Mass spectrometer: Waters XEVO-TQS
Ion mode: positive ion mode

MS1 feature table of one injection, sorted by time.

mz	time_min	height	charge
225.798	8.47	5.6e7	-
225.987	8.47	5.6e7	-
225.924	8.47	5.5e7	-
225.861	8.47	5.3e7	-
225.672	8.47	5.1e7	-
225.735	8.47	5.0e7	-
226.365	8.47	4.7e7	-
225.546	8.47	3.3e7	-
226.428	8.47	3.2e7	-
227.185	8.47	2.0e7	-
392.540	8.47	1.8e7	-
302.807	8.47	1.8e7	-
459.142	8.51	5.0e7	-
302.744	8.51	1.6e7	-
305.454	8.54	6.7e7	-
417.177	8.54	2.1e7	-
274.134	8.57	2.6e7	-
274.197	8.57	2.6e7	-
274.008	8.57	2.5e7	-
274.071	8.57	2.3e7	-
274.323	8.57	2.2e7	-
274.260	8.57	2.2e7	-
273.819	8.57	2.1e7	-
273.693	8.57	2.0e7	-
322.027	8.61	3.3e7	-
321.838	8.61	3.3e7	-
321.901	8.61	3.3e7	-
321.964	8.61	3.2e7	-
322.090	8.61	3.2e7	-
322.153	8.61	3.1e7	-
321.712	8.61	3.1e7	-
322.279	8.61	3.1e7	-
321.775	8.61	3.0e7	-
322.216	8.61	3.0e7	-
322.342	8.61	2.8e7	-
321.649	8.61	2.5e7	-
240.482	8.61	2.1e7	-
239.789	8.61	2.0e7	-
284.910	8.64	2.4e7	-
326.943	8.64	2.1e7	-
